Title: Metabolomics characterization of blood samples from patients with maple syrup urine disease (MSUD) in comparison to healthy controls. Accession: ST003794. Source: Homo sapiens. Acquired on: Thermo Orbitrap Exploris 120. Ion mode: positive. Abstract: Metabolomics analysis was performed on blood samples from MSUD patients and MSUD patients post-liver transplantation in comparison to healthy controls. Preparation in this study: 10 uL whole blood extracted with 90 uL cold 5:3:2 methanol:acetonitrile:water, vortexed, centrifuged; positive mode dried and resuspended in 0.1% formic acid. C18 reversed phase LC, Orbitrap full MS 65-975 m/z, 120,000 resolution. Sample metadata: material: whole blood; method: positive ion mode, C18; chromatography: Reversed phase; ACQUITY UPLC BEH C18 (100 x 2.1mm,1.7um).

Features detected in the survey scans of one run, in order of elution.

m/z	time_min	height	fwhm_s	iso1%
438.297	7.00	1.1e6	5	-
544.336	7.01	1.6e6	9	-
240.232	7.01	1.2e6	8	-
366.372	7.01	9.9e5	3	-
201.050	7.01	9.2e5	13	-
312.316	7.01	8.0e5	14	-
281.138	7.01	7.9e5	4	-
282.260	7.02	2.2e6	20	-
184.073	7.02	1.2e6	11	-
399.178	7.02	1.0e6	5	-
562.538	7.02	9.8e5	10	-
283.839	7.02	8.6e5	3	-
225.881	7.02	8.0e5	4	-
414.270	7.03	2.7e6	27	-
839.512	7.03	1.3e6	11	81
734.560	7.03	1.1e6	12	-
432.279	7.03	1.0e6	7	-
780.550	7.04	8.0e6	13	46
89.116	7.04	6.9e6	10	-
759.572	7.04	5.3e6	11	-
796.524	7.04	3.6e6	13	51
627.531	7.04	2.3e6	8	-
323.294	7.04	2.3e6	8	-
622.575	7.04	1.1e6	9	-
591.581	7.04	8.5e5	8	-
601.515	7.04	7.9e5	4	-
754.535	7.04	6.5e6	12	-
594.389	7.04	1.8e6	35	-
865.526	7.04	1.3e6	10	-
644.508	7.04	9.4e5	5	-
808.578	7.04	9.1e5	12	-
732.553	7.05	7.7e6	12	48
474.352	7.05	1.3e6	14	-
340.357	7.05	9.6e5	2	-
136.062	7.05	8.6e5	8	-
609.360	7.05	8.1e5	9	-
537.534	7.05	7.9e5	3	-
144.175	7.06	1.8e6	52	-
822.539	7.07	1.5e6	12	-
384.207	7.07	1.3e6	9	-
302.245	7.07	1.2e6	22	-
103.134	7.07	8.2e5	2	-
784.584	7.08	4.1e6	14	-
755.538	7.08	3.0e6	13	31
770.508	7.08	3.0e6	9	-
172.133	7.08	8.2e5	13	-
116.071	7.08	1.8e6	42	-
394.300	7.08	1.4e6	31	-
786.595	7.08	1.0e6	16	-
108.081	7.08	9.0e5	7	-
179.104	7.08	8.6e5	14	-
255.237	7.08	8.6e5	8	-
493.364	7.09	5.1e6	3	46
341.221	7.09	4.1e6	45	-
376.239	7.09	8.9e5	7	-
455.408	7.10	4.7e6	4	30
297.203	7.10	4.3e6	55	17
706.536	7.10	1.4e6	13	-
812.492	7.10	1.1e6	6	-
191.070	7.10	8.0e5	8	-
96.922	7.11	1.1e7	8	-
241.114	7.11	3.8e6	48	-
806.566	7.11	3.5e6	12	60
785.587	7.11	2.3e6	10	-
771.511	7.11	1.4e6	11	-
502.377	7.11	9.5e5	23	-
379.281	7.11	9.0e5	8	-
261.110	7.12	1.2e6	27	-
388.253	7.12	8.7e5	14	-
344.227	7.12	8.6e5	6	-
449.531	7.13	1.4e6	8	-
413.211	7.13	1.1e6	14	-
88.128	7.13	1.1e6	30	-
280.162	7.13	9.6e5	5	-
331.145	7.14	1.8e6	12	-
561.423	7.14	7.8e5	6	-
96.922	7.15	1.3e7	4	-
90.977	7.15	5.3e6	29	-
447.291	7.15	1.3e6	45	-
450.379	7.15	1.0e6	6	-
728.518	7.15	9.8e5	14	-
481.261	7.15	9.5e5	18	-
192.944	7.15	9.0e5	7	-
122.097	7.15	2.1e6	30	-
282.196	7.15	1.2e6	9	-
161.096	7.15	1.1e6	15	-
114.066	7.15	9.3e5	22	-
112.896	7.16	1.1e7	2	-
329.166	7.16	2.3e6	38	-
239.161	7.16	1.8e6	21	-
392.287	7.16	8.8e5	14	-
255.251	7.17	1.0e6	7	-
206.138	7.17	8.6e5	11	-
128.143	7.18	5.4e6	77	12
379.191	7.18	1.1e6	26	-
227.175	7.18	9.6e5	4	-
456.324	7.18	8.9e5	17	-
80.948	7.18	1.3e7	5	-
112.896	7.18	1.3e7	2	-
173.078	7.18	4.2e6	48	-
305.156	7.18	2.4e6	51	-
744.492	7.18	1.2e6	6	-
97.102	7.18	9.4e5	15	-
90.977	7.19	5.9e6	2	-
102.125	7.19	3.3e6	8	-
417.245	7.19	2.4e6	51	-
282.264	7.19	1.7e6	2	-
722.508	7.19	1.3e6	5	-
722.552	7.19	1.1e6	3	-
449.179	7.19	1.0e6	3	-
184.985	7.19	1.0e6	19	-
121.122	7.20	9.4e6	2	-
102.135	7.20	1.1e6	10	-
84.067	7.21	1.4e6	7	-
282.189	7.21	1.2e6	4	-
241.221	7.22	4.6e6	45	-
94.045	7.22	1.1e6	7	-
282.364	7.22	1.1e6	3	-
684.201	7.22	8.9e5	3	-
112.896	7.22	1.3e7	3	-
536.164	7.22	1.4e6	7	-
266.243	7.22	1.1e6	7	-
90.055	7.22	9.6e5	27	-
227.206	7.23	3.6e6	21	-
240.228	7.23	2.1e6	8	-
409.270	7.23	1.2e6	17	-
255.237	7.23	1.1e6	16	-
449.530	7.23	1.0e6	4	-
102.133	7.24	1.7e6	16	-
310.206	7.24	1.2e6	11	-
301.161	7.24	9.1e5	30	-
131.162	7.25	3.1e6	47	-
102.147	7.25	3.0e6	6	-
282.264	7.25	1.5e6	3	-
268.874	7.25	8.8e5	7	-
296.257	7.25	8.5e5	9	-
166.086	7.25	7.9e5	15	-
225.209	7.25	8.9e6	45	-
88.076	7.25	5.0e6	8	-
102.124	7.25	2.9e6	9	-
282.369	7.25	1.3e6	4	-
748.526	7.25	1.2e6	3	-
161.096	7.25	9.7e5	17	-
171.099	7.25	8.7e5	22	-
191.070	7.25	8.5e5	8	-
500.362	7.25	8.2e5	9	-
88.109	7.25	7.9e5	3	-
421.266	7.26	5.2e6	48	18
363.224	7.26	3.4e6	46	-
259.151	7.26	1.7e6	32	-
281.164	7.26	1.2e6	22	-
167.154	7.26	9.7e5	26	-
609.360	7.26	8.9e5	10	-
104.135	7.27	1.0e6	10	-
376.239	7.27	9.6e5	16	-
839.511	7.27	8.9e5	3	-
237.146	7.28	2.9e6	54	-
267.256	7.28	1.4e6	10	-
208.918	7.28	1.3e6	15	-
392.287	7.28	8.4e5	5	-
102.136	7.29	1.2e6	11	-
103.134	7.29	9.0e5	16	-
83.069	7.29	8.5e5	5	-
199.870	7.29	8.1e5	4	-
131.085	7.29	7.9e5	7	-
102.109	7.29	3.2e6	11	-
349.183	7.29	2.6e6	40	-
143.126	7.29	1.7e6	54	-
282.191	7.29	1.2e6	8	-
449.181	7.29	1.1e6	5	-
375.743	7.29	1.1e6	13	-
551.354	7.29	9.5e5	21	-
419.313	7.29	7.9e5	8	-
88.097	7.30	1.1e6	11	-
303.188	7.30	8.3e5	11	-
90.977	7.31	6.0e6	7	-
419.294	7.31	1.1e6	9	-
377.193	7.32	1.1e7	52	-
415.309	7.32	7.2e6	46	-
89.116	7.32	7.1e6	20	-
340.241	7.32	2.1e6	4	-
261.130	7.32	1.8e6	35	-
458.420	7.32	1.4e6	8	-
413.211	7.32	1.3e6	9	-
581.398	7.32	1.0e6	9	-
684.201	7.32	9.0e5	9	-
474.352	7.32	8.8e5	8	-
432.279	7.32	8.4e5	7	-
331.208	7.33	1.6e6	48	-
716.521	7.33	1.1e6	5	-
213.190	7.33	8.8e5	13	-
107.967	7.33	1.1e7	28	-
273.167	7.33	3.5e6	31	-
657.484	7.33	1.2e6	9	-
742.536	7.33	8.8e5	4	-
242.925	7.33	8.1e5	8	-
102.125	7.34	2.7e6	3	-
165.925	7.34	2.4e6	20	-
449.330	7.34	1.4e6	5	-
183.896	7.34	1.2e6	11	-
